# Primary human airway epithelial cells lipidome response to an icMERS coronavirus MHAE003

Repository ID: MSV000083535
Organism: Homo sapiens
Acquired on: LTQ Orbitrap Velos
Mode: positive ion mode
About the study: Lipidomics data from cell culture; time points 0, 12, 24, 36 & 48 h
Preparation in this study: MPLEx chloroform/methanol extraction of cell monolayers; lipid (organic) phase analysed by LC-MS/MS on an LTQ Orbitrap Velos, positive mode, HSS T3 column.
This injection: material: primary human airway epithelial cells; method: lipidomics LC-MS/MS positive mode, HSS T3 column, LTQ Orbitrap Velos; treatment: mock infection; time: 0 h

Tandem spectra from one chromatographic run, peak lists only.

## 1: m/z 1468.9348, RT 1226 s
994.7329 [100]
993.5879 [44]
1413.1235 [26]
1299.5482 [20]
996.8137 [18]
1407.9275 [16]
995.6525 [16]
1013.6078 [11]
1411.9554 [10]
1328.9879 [8]
1015.7029 [8]
1223.3417 [7]
1436.9091 [6]
731.3442 [6]
1240.6920 [6]
1018.9482 [5]
430.8625 [4]
1160.6605 [4]
716.7871 [4]
677.4164 [4]
1314.1176 [3]
1207.8179 [3]
798.3954 [3]
595.2218 [3]
1136.6312 [2]
1392.6761 [2]
488.8713 [2]

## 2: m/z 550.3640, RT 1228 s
184.0730 [100]
363.1715 [52]
419.2322 [22]
550.3603 [8]
364.1693 [8]
397.4079 [7]
344.0660 [6]
136.9821 [6]
422.8229 [6]

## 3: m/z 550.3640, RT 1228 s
532.4476 [100]
533.3849 [96]
475.4332 [84]
476.4809 [55]
184.0019 [51]
437.3842 [46]
438.4373 [39]
505.4281 [35]
255.2608 [30]
542.0020 [17]
531.5844 [17]
477.4313 [15]
487.4155 [14]
466.3817 [12]
490.4007 [11]
419.3331 [11]
365.3491 [11]
515.3812 [10]
459.3774 [9]
512.2996 [9]
462.4839 [8]
221.1983 [8]
514.1628 [8]
503.7230 [7]
486.3995 [7]
522.6234 [6]
348.3523 [6]
232.2490 [6]

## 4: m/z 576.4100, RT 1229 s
464.3857 [100]
477.4118 [91]
463.3806 [86]
558.4495 [80]
475.3608 [80]
393.3860 [44]
559.4818 [40]
476.3686 [35]
138.1486 [28]
520.5149 [24]
517.4438 [21]
391.3846 [21]
518.4851 [20]
531.4495 [20]
557.6245 [20]
565.1511 [17]
530.5375 [17]
465.4525 [14]
281.2390 [12]
516.6233 [12]
436.5086 [12]
519.4833 [11]
435.4498 [10]
540.5081 [10]
419.3932 [9]
489.5843 [8]
459.2708 [8]
499.5260 [8]

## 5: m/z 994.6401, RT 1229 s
520.3264 [100]
519.3409 [96]
994.6498 [56]
933.7587 [6]
521.1964 [6]
948.4784 [5]
934.7577 [5]
933.1379 [4]
908.9633 [4]
976.6152 [3]
960.0488 [3]
892.7761 [3]
693.3563 [3]
945.7881 [2]
498.4968 [2]
751.3578 [2]
619.3179 [2]
942.0074 [2]
699.7029 [2]
596.1549 [2]

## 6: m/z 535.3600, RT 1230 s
493.1481 [100]
437.0858 [52]
479.1342 [46]
363.1695 [36]
184.0732 [30]
475.3737 [24]
303.2732 [18]
232.8842 [15]
162.8382 [15]
354.6705 [14]
149.0593 [14]
533.1639 [14]
150.9459 [14]
165.1106 [13]
164.8266 [13]
167.8969 [13]
314.3908 [13]

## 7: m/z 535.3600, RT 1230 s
475.3190 [100]
517.4647 [14]
476.4025 [11]
422.4397 [6]
493.2753 [6]
479.2199 [6]
518.4022 [4]
477.4582 [3]
489.4441 [3]
516.4523 [3]
419.3918 [2]
490.4162 [2]

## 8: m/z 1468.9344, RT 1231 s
995.7427 [100]
1378.8318 [84]
996.8397 [70]
1087.9431 [38]
1415.1724 [35]
1181.3477 [32]
1015.8422 [27]
994.5857 [24]
1453.0978 [21]
1420.8904 [18]
879.9824 [17]
669.5057 [15]
1175.1289 [13]
489.4534 [12]
336.7786 [9]
942.1664 [9]
934.4767 [9]
757.4130 [6]
1075.5867 [6]
652.8112 [5]
286.9009 [5]
1071.0865 [5]
1214.7577 [5]
666.9499 [4]
434.3083 [4]
897.0284 [3]

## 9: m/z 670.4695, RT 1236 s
195.0356 [100]
367.2013 [44]
586.3967 [42]
569.3690 [29]
116.9679 [28]
255.2346 [25]
140.1440 [23]
652.4255 [21]
468.2826 [19]
487.3398 [19]
196.0390 [18]
531.4448 [17]
184.0704 [16]
416.0808 [15]
359.7194 [14]
106.9109 [14]
280.9175 [14]
380.8723 [14]
633.1632 [14]
394.7844 [13]
344.2527 [13]
359.3488 [12]
383.1940 [11]
98.0863 [11]

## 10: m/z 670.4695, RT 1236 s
196.0919 [100]
194.9990 [57]
652.5405 [55]
653.4562 [23]
531.1738 [21]
611.4276 [19]
610.5449 [16]
625.5198 [15]
367.1984 [14]
612.6071 [13]
607.5830 [12]
568.5676 [11]
569.5336 [11]
558.5670 [10]
589.5041 [9]
635.6268 [9]
557.6584 [8]
255.2810 [8]
654.3716 [8]
634.4786 [7]
581.2567 [6]
626.9617 [6]
614.3478 [5]
197.1401 [5]
467.4192 [5]
596.5502 [5]
497.4295 [5]
651.8909 [5]

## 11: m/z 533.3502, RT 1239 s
477.3568 [100]
421.3685 [51]
515.4802 [20]
392.2876 [15]
379.4456 [10]
420.4454 [9]
488.3925 [6]
393.4110 [6]
472.2061 [5]
489.3442 [5]
516.5894 [4]
473.4444 [4]
475.3842 [4]
487.5016 [3]
517.5500 [3]
391.4244 [3]
511.4476 [3]
478.5818 [2]
491.4433 [2]
469.5186 [2]
496.4616 [2]
389.4637 [2]

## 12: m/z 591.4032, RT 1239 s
138.1277 [100]
394.3270 [65]
479.3522 [30]
139.1315 [22]
308.8454 [18]
355.9751 [16]
268.1617 [16]
423.1801 [15]
312.2704 [15]
524.7175 [15]
465.3423 [15]
107.8786 [14]
434.7871 [14]
98.9357 [14]
403.1039 [14]
103.1412 [14]
231.9118 [13]

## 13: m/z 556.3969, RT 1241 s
539.4722 [100]
538.4487 [87]
498.3890 [54]
493.4815 [49]
497.3524 [47]
371.2277 [44]
511.3936 [39]
184.0379 [31]
373.4215 [28]
475.3449 [22]
521.4396 [19]
149.0538 [18]
537.5173 [17]
520.4747 [17]
405.4344 [13]
500.3642 [13]
495.4130 [12]
421.3123 [12]
510.4791 [10]
444.4382 [10]
492.4581 [9]
496.4078 [9]
464.4603 [9]
451.5141 [8]
468.4237 [7]
454.4913 [7]
372.3283 [7]
123.1407 [7]

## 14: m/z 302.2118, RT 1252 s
284.3256 [100]
283.2600 [15]
218.2764 [14]
246.2216 [14]
285.3316 [10]
264.7828 [8]
232.2254 [7]
179.2274 [7]
255.7826 [6]
241.2043 [6]
140.1019 [5]
266.0583 [5]
259.1857 [5]
257.2546 [5]
180.1555 [5]
190.1577 [4]
201.1208 [4]
216.1573 [4]
242.1337 [4]
135.1009 [3]
201.9920 [3]
229.2074 [3]
228.1523 [3]
136.1788 [3]
288.2121 [3]
163.0906 [2]
180.8556 [2]
175.1421 [2]

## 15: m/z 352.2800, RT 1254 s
163.0534 [100]
334.2988 [29]
335.2795 [23]
208.0894 [15]
230.1643 [3]
240.2796 [3]
293.2378 [3]
296.2213 [2]
324.3632 [2]

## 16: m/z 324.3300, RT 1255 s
306.3089 [100]
296.3167 [39]
324.3307 [33]
307.3326 [26]
268.3282 [21]
279.3131 [19]
254.2787 [18]
86.0531 [15]
212.2255 [15]
240.3027 [14]
249.2606 [14]
226.2123 [13]
305.3549 [10]
265.3090 [10]
184.1924 [9]
267.2922 [6]
170.1536 [6]
156.1622 [5]
289.2947 [4]
297.2601 [4]
283.3519 [4]
239.1950 [3]
222.2192 [3]
128.1355 [3]
112.1477 [3]
137.1190 [3]
210.2210 [3]
179.2164 [3]

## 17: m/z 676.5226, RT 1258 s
676.5239 [100]
590.4627 [27]
478.3372 [27]
564.3972 [25]
522.4000 [17]
184.0733 [7]
543.4616 [7]
573.4587 [5]
410.2743 [4]
431.3371 [4]
603.4698 [3]
461.3352 [3]
508.3353 [2]
460.3284 [2]
604.4788 [2]
620.4622 [2]
491.3445 [2]
138.1275 [2]
572.4554 [1]
140.1071 [1]
534.4011 [1]
140.1431 [1]
98.0965 [1]
411.2828 [1]
523.4038 [1]
563.4247 [1]
130.0497 [1]
112.0390 [1]

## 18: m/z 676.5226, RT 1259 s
564.4938 [100]
590.5336 [79]
478.4035 [30]
658.5855 [8]
563.5965 [7]
508.3341 [7]
522.5859 [6]
603.6295 [5]
620.6347 [5]
523.4948 [5]
646.6473 [5]
411.4260 [4]
572.6018 [4]
573.6680 [4]
543.5656 [4]
659.5068 [4]
460.4097 [3]
546.5346 [3]
475.4500 [3]
588.6913 [2]
461.4653 [2]
491.5105 [2]
535.4767 [2]
521.5972 [2]
549.4958 [2]
519.5016 [2]
184.0723 [2]

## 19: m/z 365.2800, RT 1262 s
347.3424 [100]
307.2884 [23]
305.2968 [16]
243.1842 [14]
329.2874 [14]
123.0587 [12]
319.3576 [11]
309.2351 [11]
320.3440 [10]
348.2079 [6]
323.3725 [6]
165.1509 [6]
151.0782 [5]
337.2786 [5]
109.0767 [5]
163.0999 [4]
201.1570 [4]
333.3295 [4]
295.2276 [3]
205.1825 [3]
193.1520 [3]
149.1330 [3]
251.2859 [3]
191.1567 [3]
221.2064 [3]
223.2055 [3]
263.3095 [3]
291.2468 [3]

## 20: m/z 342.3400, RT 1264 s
324.3258 [100]
342.3358 [54]
299.3134 [10]
272.1362 [2]
300.3243 [2]
149.0596 [2]

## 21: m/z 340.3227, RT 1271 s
322.3234 [100]
298.3256 [91]
294.3287 [28]
312.3164 [26]
284.2818 [15]
323.2801 [12]
281.3301 [9]
283.3151 [4]
282.3525 [4]
299.1586 [3]
266.3244 [3]
304.3552 [3]
279.2848 [3]
183.1328 [3]
228.1909 [3]
291.2855 [3]
165.2016 [2]
321.2842 [2]
305.3309 [2]
256.2155 [2]
308.3556 [2]
130.1119 [2]

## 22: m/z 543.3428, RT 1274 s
525.4005 [100]
485.4541 [59]
526.3991 [46]
283.2988 [44]
487.3178 [41]
524.5077 [38]
215.0891 [36]
497.5156 [23]
531.9324 [22]
480.4771 [19]
507.4787 [17]
498.4259 [16]
430.4638 [16]
486.4926 [16]
483.4091 [16]
462.2470 [16]
403.4164 [13]
479.4393 [12]
511.5224 [11]
441.3998 [11]
431.4537 [11]
510.6886 [11]
509.5328 [11]
444.4412 [10]
482.4145 [10]
351.2050 [10]
429.4241 [9]
443.3087 [8]

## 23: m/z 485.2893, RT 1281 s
133.0511 [100]
351.1645 [41]
467.3649 [35]
169.0305 [19]
333.2109 [17]
429.2529 [11]
466.3979 [10]
335.2091 [10]
421.3685 [9]
147.0265 [9]
187.0250 [8]
440.4566 [7]
439.3724 [7]
468.3647 [7]
363.2147 [6]
422.3636 [6]
285.1470 [6]
428.4768 [6]
441.3568 [5]
427.3899 [5]
303.2199 [5]
279.1513 [5]
139.0048 [4]
123.0276 [4]
425.3585 [4]
151.0255 [4]
424.3995 [4]
153.1110 [3]

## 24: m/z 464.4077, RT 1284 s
352.3473 [100]
309.3305 [36]
446.4561 [18]
447.3030 [7]
445.4601 [6]
197.1794 [5]
419.3673 [4]
335.3394 [3]
408.4672 [3]
301.1790 [2]
428.4896 [2]
351.3755 [2]

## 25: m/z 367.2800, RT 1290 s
349.3356 [100]
149.0604 [37]
245.1940 [24]
265.2512 [20]
189.1864 [19]
311.3036 [17]
247.2561 [7]
205.1541 [7]
293.3098 [7]
135.1145 [6]
309.3580 [6]
307.3062 [6]
95.1082 [5]
350.1813 [5]
297.2967 [5]
295.2486 [5]
121.0878 [5]
177.1130 [5]
123.0954 [5]
151.1283 [4]
203.1891 [4]
217.2491 [4]
275.2840 [4]
163.1945 [4]
191.1587 [3]
335.4010 [3]
255.2277 [3]
339.4190 [3]

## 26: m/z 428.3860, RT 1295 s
410.3058 [100]
95.0850 [88]
123.1173 [85]
100.1111 [78]
267.2652 [74]
372.1708 [73]
149.0587 [72]
343.1255 [71]
349.8800 [68]
267.2010 [66]
109.0039 [62]
111.9209 [59]
341.1991 [58]
187.0332 [57]
218.0139 [54]
93.9892 [54]
344.9503 [53]
396.0519 [53]

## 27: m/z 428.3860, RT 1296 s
383.3871 [100]
365.3874 [55]
410.3309 [44]
411.2969 [30]
372.3591 [14]
347.4244 [13]
382.4519 [8]
270.2097 [8]
318.9391 [7]
340.8997 [7]
393.3219 [6]
285.1643 [5]
269.2816 [5]
354.3134 [5]
316.2789 [5]
306.3153 [5]
325.3912 [4]
368.3148 [4]
400.4314 [4]
288.2756 [4]
370.3681 [4]
394.4098 [4]
323.3708 [4]
165.0899 [4]
267.3113 [4]
384.3712 [4]
355.4019 [3]
398.4535 [3]

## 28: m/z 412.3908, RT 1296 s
395.3346 [100]
394.3804 [85]
367.3197 [40]
352.3083 [17]
349.4157 [17]
366.4072 [13]
290.2574 [10]
393.4290 [8]
356.4326 [7]
377.3245 [7]
289.3071 [7]
376.3177 [7]
163.1425 [6]
370.2538 [6]
338.2818 [6]
286.2858 [5]
348.3596 [5]
309.1650 [5]
365.4191 [5]
269.2100 [4]
354.3173 [4]
380.4433 [4]
351.2533 [4]
300.1955 [4]
382.4113 [4]
282.2601 [3]
364.4372 [3]
331.3615 [3]

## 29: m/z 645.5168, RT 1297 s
601.6224 [100]
533.5097 [89]
489.4783 [19]
446.4500 [15]
508.5735 [12]
627.5717 [10]
433.3868 [9]
444.4539 [9]
490.5531 [8]
396.3351 [8]
589.5552 [7]
532.7289 [6]
545.6176 [6]
615.6080 [5]
407.3914 [5]
519.6142 [4]
600.6625 [4]
462.4594 [4]
334.3232 [4]
307.3487 [4]
278.2818 [4]
628.5170 [3]
587.4995 [3]
586.4948 [3]
477.4077 [3]
559.5978 [3]
378.3048 [3]
472.5301 [3]

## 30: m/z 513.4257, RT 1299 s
495.3743 [100]
457.4091 [59]
496.4289 [57]
455.3420 [26]
453.3669 [20]
395.2321 [18]
468.5061 [18]
450.5097 [16]
427.3549 [16]
327.2885 [15]
435.0266 [14]
307.3276 [13]
481.4032 [12]
411.3423 [12]
467.5611 [12]
425.4220 [11]
369.3228 [10]
477.4441 [9]
381.4428 [9]
432.4953 [9]
391.1786 [8]
439.3626 [8]
437.3901 [8]
355.2315 [7]
429.2848 [7]
478.3873 [7]
351.1741 [6]
309.3036 [6]

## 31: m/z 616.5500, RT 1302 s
503.5286 [100]
504.4708 [58]
476.4807 [27]
502.5281 [21]
477.4939 [16]
461.4859 [6]
460.5043 [5]
475.4899 [4]
140.1263 [3]
505.0926 [3]
598.5402 [3]
462.4540 [3]
364.4272 [3]
599.5309 [2]

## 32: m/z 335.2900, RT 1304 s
317.2675 [100]
279.2004 [12]
123.0792 [11]
299.2570 [10]
251.1684 [9]
109.0671 [7]
318.2645 [7]
289.2419 [7]
301.2314 [7]
149.0267 [7]
151.1013 [6]
165.1228 [6]
221.1979 [6]
207.2398 [6]
191.1962 [5]
209.1837 [5]
265.2109 [5]
237.2424 [5]
277.2399 [5]
233.1357 [5]
193.1477 [5]
179.1464 [4]
223.1336 [4]
137.1003 [4]
195.1305 [4]
181.1244 [3]
307.2841 [3]
275.2766 [3]

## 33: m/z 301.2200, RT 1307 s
217.0618 [100]
283.2170 [51]
201.1425 [24]
245.1470 [21]
243.1972 [13]
153.0974 [11]
135.0770 [11]
189.1579 [11]
203.0865 [10]
149.1079 [10]
179.1380 [10]
231.1434 [10]
83.0969 [9]
161.0885 [9]
227.1599 [7]
259.1880 [6]
273.2256 [6]
255.2323 [6]
175.0970 [5]
140.0912 [5]
241.2803 [5]
137.1240 [5]
123.0531 [4]
177.0943 [4]
121.1236 [3]
263.8591 [3]
257.2587 [3]
282.3010 [3]

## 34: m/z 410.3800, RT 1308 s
392.3277 [100]
352.4111 [46]
391.4062 [29]
365.2924 [29]
393.2915 [22]
374.3316 [12]
354.2369 [10]
350.3435 [8]
353.3324 [8]
251.1821 [8]
364.3792 [8]
351.2998 [7]
395.4406 [7]
347.2090 [6]
298.2672 [6]
378.3226 [5]
337.3389 [5]
375.3091 [4]
309.2300 [4]
336.3003 [4]
377.3980 [4]
335.3443 [4]
366.3618 [4]
194.2124 [4]
138.0364 [3]
308.3079 [3]
382.3504 [3]
140.1647 [3]

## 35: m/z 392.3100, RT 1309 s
262.1779 [100]
392.3156 [16]
276.1936 [13]
308.1972 [12]
94.0265 [7]
178.1203 [6]
374.3042 [6]
150.0890 [6]
164.1047 [5]
192.1357 [5]
136.0731 [4]
374.2433 [4]
109.1012 [4]
250.1781 [3]
207.1125 [3]
95.0856 [3]
123.1167 [3]
290.2096 [3]
122.0577 [2]
108.0421 [2]
221.1748 [2]
149.0594 [2]

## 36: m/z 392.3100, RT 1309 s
374.3351 [100]
262.2297 [55]
250.2155 [25]
375.2798 [15]
221.2035 [11]
276.2420 [8]
220.1764 [7]
347.4266 [7]
261.1814 [6]
308.2933 [6]
373.4271 [6]
233.1845 [4]
236.2013 [4]
192.1502 [3]
264.2827 [3]
149.0485 [3]
357.3067 [3]
238.2801 [3]
280.1598 [3]
150.0810 [3]
332.3955 [2]
207.2343 [2]
337.1013 [2]
336.3875 [2]

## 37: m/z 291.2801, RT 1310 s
273.2852 [100]
207.1738 [18]
109.1066 [16]
151.1282 [15]
235.2424 [15]
123.1077 [15]
217.1602 [14]
193.2257 [12]
149.0918 [12]
233.2321 [12]
203.2039 [11]
165.1543 [10]
135.0847 [10]
221.1790 [10]
179.1914 [9]
163.1217 [7]
189.2283 [7]
274.0971 [7]
177.1640 [7]
191.2372 [6]
263.2870 [5]
255.2668 [4]
167.1541 [4]
249.2982 [3]
247.2506 [3]
175.1523 [3]
234.2194 [3]
147.1355 [3]

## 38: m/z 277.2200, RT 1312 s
259.2121 [100]
189.1267 [42]
151.0677 [41]
203.1014 [27]
175.0893 [26]
177.1183 [25]
193.1743 [25]
205.1627 [23]
221.1262 [21]
135.0196 [19]
149.0783 [15]
179.1269 [12]
137.1591 [11]
163.1264 [11]
207.1996 [10]
191.2260 [9]
165.1221 [9]
219.1743 [9]
123.0609 [8]
109.1009 [6]
146.0616 [6]
97.1230 [6]
217.2531 [5]
235.1838 [4]
260.0408 [4]
231.1784 [4]
192.1193 [4]
155.0803 [3]

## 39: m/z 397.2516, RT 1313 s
379.3046 [100]
365.2766 [40]
287.1354 [19]
378.4566 [9]
337.3312 [8]
275.2033 [8]
351.3957 [7]
361.3539 [7]
341.2464 [6]
177.1423 [5]
380.3763 [4]
355.3233 [4]
203.0696 [3]
309.3478 [3]
369.3303 [3]
271.2963 [3]
339.3192 [3]
323.3322 [3]
319.3349 [2]
219.2629 [2]

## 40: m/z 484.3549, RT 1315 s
466.4001 [100]
421.3497 [53]
467.3842 [46]
104.0570 [38]
439.4211 [32]
465.4129 [26]
423.3670 [24]
397.2290 [15]
424.3825 [14]
105.0365 [12]
403.3552 [10]
428.3988 [10]
351.4091 [8]
427.4767 [8]
298.1769 [7]
438.3779 [6]
410.3882 [6]
409.3656 [6]
339.3705 [5]
426.3609 [5]
449.4124 [5]
287.1086 [5]
381.4248 [5]
297.2385 [5]
302.2098 [4]
437.4416 [4]
295.0395 [4]
440.2321 [4]

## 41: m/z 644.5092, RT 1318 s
532.4355 [100]
600.5964 [90]
446.4406 [42]
490.4532 [38]
488.4637 [15]
531.5725 [13]
507.4350 [13]
629.5676 [13]
572.5497 [12]
585.5596 [12]
571.5338 [11]
432.3810 [10]
307.2809 [9]
626.4796 [9]
558.5231 [8]
334.3708 [7]
406.3555 [6]
461.4761 [6]
395.2462 [6]
462.4247 [6]
544.5159 [6]
458.3954 [5]
627.5154 [5]
491.4373 [5]
528.5508 [5]
514.5102 [5]
557.5350 [5]
444.4200 [4]

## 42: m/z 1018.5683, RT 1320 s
777.4614 [100]
833.5881 [100]
1001.7751 [98]
549.3825 [54]
933.7080 [47]
493.4332 [44]
875.7194 [42]
907.1542 [35]
959.6335 [29]
283.2491 [25]
265.2354 [21]
975.4989 [21]
983.9266 [20]
1000.2565 [19]
342.3893 [16]
868.6249 [15]
1000.8966 [15]
325.2224 [15]
974.6630 [15]
917.4750 [14]
259.1090 [14]
900.0452 [14]
914.8698 [14]
812.4954 [14]
860.8778 [13]
432.4220 [13]
988.6594 [13]
898.8538 [13]

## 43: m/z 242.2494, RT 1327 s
224.1611 [100]
225.1995 [65]
182.1865 [54]
200.2104 [37]
206.1474 [29]
184.1602 [24]
128.0381 [20]
168.1842 [17]
164.1788 [10]
123.1027 [9]
154.2039 [8]
125.1054 [7]
180.1903 [7]
185.1943 [7]
169.1363 [6]
212.0342 [6]
166.1115 [6]
181.1238 [6]
207.0346 [5]
116.1457 [5]
139.1735 [5]
126.1000 [5]
170.1744 [4]
141.0206 [4]
156.1919 [4]
109.1291 [4]
186.1174 [4]
137.0917 [4]

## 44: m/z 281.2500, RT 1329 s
263.2931 [100]
245.2765 [44]
264.2925 [25]
235.2851 [14]
246.3018 [9]
225.2025 [9]
207.1927 [9]
165.1870 [8]
179.2252 [8]
137.1572 [7]
151.1447 [7]
123.1422 [7]
197.2003 [7]
211.2187 [6]
181.1736 [6]
183.1834 [6]
169.1444 [6]
109.1105 [6]
111.1510 [5]
155.1359 [5]
224.2248 [5]
180.1830 [4]
223.2291 [4]
221.2106 [4]
125.1510 [4]
163.1979 [4]
205.2010 [4]
99.1277 [3]

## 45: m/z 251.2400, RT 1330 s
233.2104 [100]
167.1093 [24]
154.0700 [18]
123.1319 [12]
193.1853 [10]
109.0796 [9]
137.0800 [9]
149.1269 [9]
111.0952 [7]
125.1406 [7]
177.1476 [7]
163.1592 [6]
85.1041 [6]
191.1609 [5]
179.1393 [5]
165.1579 [5]
234.1602 [5]
139.1044 [5]
97.0821 [4]
151.1152 [4]
194.2209 [4]
107.0776 [4]
153.0963 [4]
207.2130 [3]
113.0886 [3]
135.0100 [3]
195.1189 [3]
155.0480 [3]

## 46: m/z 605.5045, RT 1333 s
493.4425 [100]
381.2883 [14]
451.4427 [14]
492.5269 [6]
587.5206 [4]
494.4229 [3]
533.5640 [3]
339.2728 [2]

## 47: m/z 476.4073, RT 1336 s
364.3058 [100]
365.2915 [24]
321.3240 [6]
209.1574 [5]
235.1613 [4]

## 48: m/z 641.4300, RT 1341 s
309.2831 [100]
633.0578 [73]
310.2272 [9]
623.5087 [8]
583.5208 [5]
447.7355 [4]
596.6149 [4]
624.3537 [4]
529.4717 [4]
581.4086 [4]
491.8380 [4]
585.4379 [4]
605.5153 [3]
578.5377 [3]
441.4610 [3]
227.2173 [2]
566.8266 [2]
353.3599 [2]
611.2462 [2]
315.7314 [2]

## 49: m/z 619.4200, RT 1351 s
611.0118 [100]
309.2623 [91]
507.4638 [33]
601.5910 [9]
395.2974 [7]
227.2071 [7]
310.2608 [6]
581.4720 [3]
470.0515 [3]
171.0765 [3]
602.4772 [3]
559.4648 [3]
425.7859 [3]
353.4050 [3]
447.7493 [3]
567.0029 [2]
561.5052 [2]
478.5575 [2]
506.4779 [2]
492.0145 [2]
403.9590 [2]

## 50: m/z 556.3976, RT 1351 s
538.4988 [100]
539.4924 [84]
444.4341 [73]
513.3450 [72]
493.4592 [46]
470.4532 [33]
497.4499 [33]
498.4496 [25]
511.4941 [24]
371.3430 [21]
537.5804 [20]
496.4518 [19]
521.5850 [18]
510.3948 [18]
475.4662 [16]
184.0341 [16]
547.3840 [15]
500.2928 [14]
520.5314 [12]
433.2526 [11]
415.5094 [11]
499.3908 [10]
467.4691 [10]
472.4107 [10]
548.0371 [10]
401.4121 [9]
427.4491 [9]
480.5410 [9]

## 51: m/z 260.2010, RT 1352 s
243.1111 [100]
204.2001 [81]
242.2020 [77]
188.9632 [57]
225.0795 [22]
162.1215 [22]
218.2242 [19]
138.1128 [17]
175.1405 [14]
163.1278 [14]
216.2074 [13]
149.0667 [13]
123.1516 [13]
147.1438 [12]
199.0446 [12]
215.1938 [12]
148.1346 [11]
232.2168 [11]
95.0777 [10]
143.0215 [10]
223.1957 [9]
105.0608 [9]
217.1809 [9]
161.0831 [9]
171.1416 [9]
201.1636 [8]
110.0904 [8]
135.0847 [8]
